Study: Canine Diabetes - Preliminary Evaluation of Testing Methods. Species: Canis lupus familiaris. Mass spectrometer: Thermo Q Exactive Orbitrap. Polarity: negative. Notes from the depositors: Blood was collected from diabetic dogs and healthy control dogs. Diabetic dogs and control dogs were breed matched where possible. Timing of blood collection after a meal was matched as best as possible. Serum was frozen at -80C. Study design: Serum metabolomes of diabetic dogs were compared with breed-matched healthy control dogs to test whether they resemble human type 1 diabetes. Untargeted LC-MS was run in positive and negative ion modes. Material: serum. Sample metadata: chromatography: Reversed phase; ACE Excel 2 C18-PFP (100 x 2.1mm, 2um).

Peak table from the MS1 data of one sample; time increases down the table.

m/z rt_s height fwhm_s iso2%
141.0207 996 9.0e4 1 -
155.0363 996 8.6e4 1 -
184.0628 996 8.3e4 1 -
122.0360 997 2.7e5 1 -
148.0516 997 1.8e5 1 -
159.0675 997 1.4e5 1 -
186.0785 997 1.2e5 1 -
147.0675 997 1.1e5 1 -
175.0624 997 9.7e4 1 -
138.0672 997 8.5e4 1 -
184.0627 997 6.7e4 2 -
90.0093 999 9.4e4 1 -
218.8532 999 3.7e5 46 -
923.4931 999 7.8e4 26 -
112.9986 1000 1.1e5 5 -
90.0094 1000 1.2e5 1 -
313.0784 1001 3.9e5 4 16
655.1590 1001 1.4e5 3 49
922.4904 1001 1.2e5 31 -
174.8633 1002 1.1e5 46 -
90.0094 1003 1.1e5 1 -
104.0251 1003 8.8e4 1 -
252.9032 1005 9.6e4 111 -
99.9254 1006 3.0e5 11 -
220.8489 1007 1.4e5 46 -
155.8657 1007 9.4e4 19 -
185.9159 1007 9.2e4 119 -
822.5277 1007 1.2e5 18 -
262.9112 1007 6.9e4 46 -
104.9287 1008 1.0e5 47 -
776.5378 1009 7.5e4 14 -
82.9714 1009 6.9e4 18 -
102.9323 1009 2.3e5 162 -
162.9824 1009 1.8e5 88 -
260.9160 1009 1.7e5 46 -
116.8946 1009 1.6e5 18 -
99.9254 1009 3.1e5 3 -
98.9389 1009 2.8e5 25 -
167.8366 1010 2.1e5 19 -
142.9290 1010 4.0e5 191 -
